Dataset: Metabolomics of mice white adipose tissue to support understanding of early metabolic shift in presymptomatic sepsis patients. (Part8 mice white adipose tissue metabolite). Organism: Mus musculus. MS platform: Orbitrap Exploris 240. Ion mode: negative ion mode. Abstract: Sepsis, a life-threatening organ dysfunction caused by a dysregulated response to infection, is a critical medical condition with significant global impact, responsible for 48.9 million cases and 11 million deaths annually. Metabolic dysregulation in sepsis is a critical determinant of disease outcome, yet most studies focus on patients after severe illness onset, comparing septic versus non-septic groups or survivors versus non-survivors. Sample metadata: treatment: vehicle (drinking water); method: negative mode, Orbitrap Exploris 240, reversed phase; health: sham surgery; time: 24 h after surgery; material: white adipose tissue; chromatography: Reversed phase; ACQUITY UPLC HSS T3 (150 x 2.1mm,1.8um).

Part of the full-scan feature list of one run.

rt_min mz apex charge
11.39 175.961 5.1e4 -
11.39 384.874 4.2e4 -
11.39 181.907 3.5e4 -
11.39 210.916 2.7e4 -
11.40 119.033 3.7e4 -
11.40 608.735 2.9e4 -
11.41 102.933 6.9e4 -
11.42 212.921 4.8e4 -
11.42 112.988 4.7e4 -
11.42 216.870 4.4e4 -
11.42 348.839 3.8e4 -
11.42 193.997 3.2e4 -
11.42 365.884 3.2e4 -
11.42 357.922 3.2e4 -
11.42 227.887 2.8e4 -
11.43 207.931 5.9e4 -
11.43 488.779 3.2e4 -
11.44 121.905 4.3e4 -
11.44 238.858 4.2e4 -
11.44 541.824 3.9e4 -
11.44 539.825 3.2e4 -
11.45 325.907 4.1e4 -
11.45 678.797 3.4e4 -
11.46 519.778 3.9e4 -
11.46 342.854 3.8e4 -
11.46 530.792 3.2e4 -
11.46 744.785 3.1e4 -
11.47 102.933 7.0e4 -
11.47 154.974 3.5e4 -
11.47 477.778 3.3e4 -
11.47 553.876 3.2e4 -
11.48 314.848 3.3e4 -
11.48 324.908 3.1e4 -
11.48 355.849 2.9e4 -
11.48 236.920 2.8e4 -
11.50 617.767 4.7e4 -
11.50 162.934 3.3e4 -
11.50 488.808 2.9e4 -
11.50 482.811 2.8e4 -
11.50 522.776 2.8e4 -
11.51 793.691 4.7e4 -
11.51 372.901 4.1e4 -
11.51 463.890 3.5e4 -
11.51 157.863 3.2e4 -
11.51 404.954 3.0e4 -
11.51 171.947 2.9e4 -
11.51 602.765 2.7e4 -
11.52 102.934 7.3e4 -
11.52 278.890 5.4e4 -
11.52 393.894 5.2e4 -
11.52 263.866 4.7e4 -
11.52 147.939 3.9e4 -
11.52 414.851 3.7e4 -
11.52 330.899 3.3e4 -
11.52 748.724 3.3e4 -
11.52 136.872 2.9e4 -
11.52 550.800 2.7e4 -
11.53 251.915 3.6e4 -
11.53 454.135 3.5e4 -
11.53 790.695 3.2e4 -
11.54 219.951 1.1e5 -
11.54 754.740 5.6e4 -
11.54 250.884 4.1e4 -
11.54 218.952 3.8e4 -
11.54 437.814 3.6e4 -
11.54 166.994 3.5e4 -
11.54 398.887 3.1e4 -
11.54 327.906 3.1e4 -
11.55 517.779 3.6e4 -
11.55 611.718 3.5e4 -
11.55 319.890 3.0e4 -
11.56 271.228 4.8e4 -
11.56 266.896 4.7e4 -
11.56 321.872 3.3e4 -
11.56 407.879 3.2e4 -
11.56 557.871 3.1e4 -
11.56 204.897 2.8e4 -
11.57 178.904 4.0e4 -
11.57 488.779 3.5e4 -
11.57 208.977 3.2e4 -
11.58 402.867 4.6e4 -
11.58 285.853 3.6e4 -
11.58 123.911 3.2e4 -
11.59 223.901 1.3e5 -
11.59 271.874 5.0e4 -
11.59 132.923 4.2e4 -
11.59 259.872 3.5e4 -
11.59 248.922 3.5e4 -
11.62 450.843 2.9e4 -
11.63 525.773 2.8e4 -
11.64 306.859 2.9e4 -
11.65 102.934 8.2e4 -
11.65 388.890 2.8e4 -
11.66 224.909 5.6e4 -
11.66 191.932 5.1e4 -
11.66 214.880 3.3e4 -
11.66 290.890 3.0e4 -
11.67 535.808 3.4e4 -
11.67 407.879 2.9e4 -
11.67 678.797 2.9e4 -
11.68 339.233 5.1e4 -
11.68 262.858 3.1e4 -
11.69 219.951 9.5e4 -
11.69 126.874 4.2e4 -
11.69 89.941 3.4e4 -
11.69 305.870 3.3e4 -
11.69 309.857 3.1e4 -
11.69 256.921 3.1e4 -
11.69 324.846 2.9e4 -
11.69 318.872 2.7e4 -
11.70 398.887 4.0e4 -
11.70 667.704 3.1e4 -
11.70 186.114 3.0e4 -
11.70 582.881 3.0e4 -
11.70 202.929 2.9e4 -
11.71 318.798 4.4e4 -
11.71 394.818 3.8e4 -
11.71 330.899 3.6e4 -
11.71 538.801 3.5e4 -
11.71 483.792 2.8e4 -
11.73 274.960 3.5e4 -
11.73 522.776 3.4e4 -
11.73 204.974 3.3e4 -
11.74 176.949 3.7e4 -
11.74 157.863 3.5e4 -
11.75 189.889 3.8e4 -
11.75 339.859 3.3e4 -
11.76 670.029 8.6e4 1
11.76 231.871 4.0e4 -
11.76 426.103 3.3e4 -
11.76 246.908 3.3e4 -
11.76 606.734 2.8e4 -
11.77 312.836 5.4e4 -
11.77 171.947 4.7e4 -
11.77 679.705 3.5e4 -
11.77 611.718 3.5e4 -
11.77 790.695 3.4e4 -
11.78 346.864 4.1e4 -
11.78 186.888 3.7e4 -
11.78 385.163 3.1e4 -
11.78 236.879 3.1e4 -
11.79 199.887 4.5e4 -
11.79 182.902 4.3e4 -
11.79 218.868 3.4e4 -
11.79 261.881 2.7e4 -
11.80 328.891 2.7e4 -
11.81 220.945 2.9e4 -
11.81 480.793 2.7e4 -
11.82 223.951 4.0e4 -
11.82 130.984 3.3e4 -
11.82 493.855 2.8e4 -
11.84 219.951 1.1e5 -
11.84 175.962 6.3e4 -
11.84 327.906 4.0e4 -
11.84 507.876 3.9e4 -
11.84 522.776 3.4e4 -
11.84 306.908 3.2e4 -
11.84 344.864 2.9e4 -
11.85 302.874 3.4e4 -
11.85 159.008 2.8e4 -
11.86 218.952 4.7e4 -
11.86 158.893 4.2e4 -
11.86 132.923 4.1e4 -
11.86 292.883 3.6e4 -
11.86 535.807 3.4e4 -
11.86 147.942 3.0e4 -
11.86 306.925 2.9e4 -
11.87 102.934 8.7e4 -
11.87 320.834 3.7e4 -
11.87 464.803 3.7e4 -
11.87 123.911 3.3e4 -
11.87 203.074 3.2e4 -
11.87 557.814 3.2e4 -
11.88 209.919 5.9e4 -
11.88 204.018 5.6e4 -
11.88 285.853 5.1e4 -
11.88 672.780 4.4e4 -
11.88 157.863 3.3e4 -
11.89 164.895 4.4e4 -
11.89 276.896 3.9e4 -
11.90 669.750 4.0e4 -
11.90 426.103 2.9e4 -
11.91 348.839 3.7e4 -
11.91 557.871 3.6e4 -
11.91 246.908 3.3e4 -
11.91 142.929 3.3e4 -
11.91 204.974 3.1e4 -
11.91 117.000 3.1e4 -
11.91 355.849 3.0e4 -
11.91 455.787 2.9e4 -
11.92 219.950 1.1e5 -
11.92 102.934 7.7e4 -
11.92 131.944 3.1e4 -
11.93 127.942 4.4e4 -
11.93 260.902 3.5e4 -
11.93 187.873 3.4e4 -
11.93 186.888 3.2e4 -
11.93 201.866 3.0e4 -
11.95 147.947 5.3e4 -
11.95 259.872 4.1e4 -
11.95 230.905 3.2e4 -
11.96 256.921 3.4e4 -
11.96 367.877 3.2e4 -
11.96 181.907 3.1e4 -
11.96 342.825 3.1e4 -
11.96 257.906 2.9e4 -
11.96 553.876 2.9e4 -
11.97 212.921 5.9e4 -
11.97 237.873 5.2e4 -
11.97 426.829 3.8e4 -
11.97 394.818 3.6e4 -
11.97 464.164 3.4e4 -
11.97 251.915 3.0e4 -
11.98 407.879 3.8e4 -
11.98 190.924 3.7e4 -
11.98 164.895 3.7e4 -
11.98 333.864 3.2e4 -
11.98 398.887 3.0e4 -
11.98 227.887 2.8e4 -
11.99 458.862 5.1e4 -
11.99 191.932 4.1e4 -
11.99 340.203 3.5e4 -
11.99 690.750 3.3e4 -
11.99 89.941 3.1e4 -
11.99 756.740 2.9e4 -
11.99 234.932 2.7e4 -
12.00 451.808 3.8e4 -
12.00 541.824 3.8e4 -
12.00 579.813 3.6e4 -
12.00 550.799 3.4e4 -
12.01 384.874 5.1e4 -
12.01 450.842 3.9e4 -
12.01 141.936 3.5e4 -
12.01 157.863 3.2e4 -
12.01 437.814 2.8e4 -
12.02 793.691 4.1e4 -
12.02 530.792 3.7e4 -
12.02 154.974 2.9e4 -
12.03 533.808 3.8e4 -
12.03 356.129 3.6e4 -
12.03 330.827 3.4e4 -
12.03 790.697 3.3e4 -
12.03 261.881 3.0e4 -
12.03 214.926 2.9e4 -
12.03 168.836 2.8e4 -
12.04 463.890 3.6e4 -
12.04 556.720 3.5e4 -
12.04 202.929 3.3e4 -
12.06 388.890 3.5e4 -
12.07 192.890 4.0e4 -
12.08 619.767 4.6e4 -
12.08 355.850 3.9e4 -
12.08 141.868 3.8e4 -
12.08 250.884 3.6e4 -
12.08 173.876 3.3e4 -
12.08 582.881 3.1e4 -
12.09 149.004 4.3e4 -
12.10 219.951 1.2e5 -
12.10 200.859 8.4e4 -
12.10 241.914 5.6e4 -
12.10 198.932 4.8e4 -
12.10 538.801 4.0e4 -
12.10 201.867 3.8e4 -
12.10 136.906 3.5e4 -
12.10 114.949 3.4e4 -
12.10 236.879 3.4e4 -
12.10 561.865 3.4e4 -
12.10 221.842 3.0e4 -
12.11 288.936 5.4e4 -
12.11 678.797 3.3e4 -
12.11 251.915 3.2e4 -
12.11 222.841 3.1e4 -
12.11 284.878 2.9e4 -
12.12 187.098 3.5e4 -
12.13 102.934 7.9e4 -
12.13 556.817 4.7e4 -
12.13 118.993 4.1e4 -
12.14 266.896 4.5e4 -
12.14 119.033 3.8e4 -
12.14 178.904 3.5e4 -
12.14 407.879 3.4e4 -
12.16 219.951 1.1e5 -
12.16 403.849 4.7e4 -
12.16 414.851 3.6e4 -
12.16 333.865 3.4e4 -
12.17 102.934 9.2e4 -
12.17 130.984 3.1e4 -
12.17 147.935 3.1e4 -
12.17 481.793 2.9e4 -
12.17 167.924 2.7e4 -
12.18 238.858 4.1e4 -
12.18 474.781 3.4e4 -
12.19 274.960 5.3e4 -
12.19 155.897 5.0e4 -
12.19 199.887 4.3e4 -
12.19 544.818 4.2e4 -
12.19 606.039 4.1e4 -
12.19 146.884 3.7e4 -
12.19 166.994 3.4e4 -
12.19 582.881 3.2e4 -
12.19 319.890 3.2e4 -
12.19 550.800 3.0e4 -
12.20 223.902 1.3e5 -
12.20 462.878 6.2e4 -
12.20 669.750 4.6e4 -
12.20 553.876 3.5e4 -
12.20 147.942 3.4e4 -
12.20 324.908 3.2e4 -
12.21 257.920 4.4e4 -
12.21 407.879 3.5e4 -
12.21 538.826 3.1e4 -
12.21 756.740 3.1e4 -
12.21 525.771 3.0e4 -
12.22 102.934 7.0e4 -
12.22 193.839 3.1e4 -
12.22 483.791 3.1e4 -
12.22 561.866 3.0e4 -
12.22 455.787 3.0e4 -
12.23 250.884 5.4e4 -
12.23 654.806 4.4e4 -
12.23 224.909 4.3e4 -
12.23 340.203 3.8e4 -
12.23 507.876 3.0e4 -
12.24 793.691 4.5e4 -
12.24 251.938 4.0e4 -
12.24 186.888 3.6e4 -
12.24 522.776 3.4e4 -
12.24 488.779 3.3e4 -
12.24 344.864 3.1e4 -
12.24 335.881 3.1e4 -
12.24 290.890 2.8e4 -
12.25 159.887 4.5e4 -
12.25 342.854 4.2e4 -
12.25 147.939 3.6e4 -
12.25 330.899 3.2e4 -
12.25 114.949 3.0e4 -
12.25 262.858 2.8e4 -
12.25 221.842 2.8e4 -
12.26 330.827 2.9e4 -
12.26 181.907 2.8e4 -
12.28 384.874 4.4e4 -
12.28 142.929 3.5e4 -
12.28 191.946 3.3e4 -
12.28 203.074 3.2e4 -
12.28 343.893 3.2e4 -
12.28 209.928 2.8e4 -
12.28 276.896 2.7e4 -
12.29 219.951 1.2e5 -
12.29 657.749 4.7e4 -
12.29 189.940 3.5e4 -
12.29 141.868 3.4e4 -
12.29 539.825 3.0e4 -
12.30 349.867 6.2e4 -
12.30 162.934 3.6e4 -
12.30 228.897 3.6e4 -
12.30 778.711 3.6e4 -
12.30 324.846 3.4e4 -
12.30 418.846 3.0e4 -
12.30 230.905 2.9e4 -
12.30 117.000 2.7e4 -
12.31 367.877 3.6e4 -
12.31 463.891 3.5e4 -
12.31 101.981 3.3e4 -
12.31 748.724 3.2e4 -
12.31 100.953 3.1e4 -
12.32 673.742 4.4e4 -
12.32 182.902 4.3e4 -
12.34 451.808 3.8e4 -
12.34 319.890 3.0e4 -
12.35 102.933 7.9e4 -
12.35 206.855 4.1e4 -
12.35 617.767 3.8e4 -
12.35 314.848 3.4e4 -
12.36 172.894 5.0e4 -
12.36 616.768 4.4e4 -
12.36 130.984 3.6e4 -
12.36 266.896 3.5e4 -
12.36 466.796 3.2e4 -
12.37 276.896 3.6e4 -
12.37 556.720 3.3e4 -
12.37 89.941 3.2e4 -
12.37 166.994 3.2e4 -
12.37 209.919 3.2e4 -
12.37 355.849 3.1e4 -
12.37 306.860 2.9e4 -
12.37 171.947 2.9e4 -
12.39 192.890 4.6e4 -
12.39 238.858 3.7e4 -
12.39 766.695 3.5e4 -
12.40 474.192 1.4e5 1
12.41 464.164 1.5e5 1
12.41 380.922 4.8e4 -
12.41 456.132 4.7e4 -
12.41 297.925 4.4e4 -
12.41 477.141 3.9e4 -
12.41 541.823 3.7e4 -
12.41 248.922 3.5e4 -
12.41 285.853 3.5e4 -
12.41 678.797 3.5e4 -
12.41 154.974 3.0e4 -
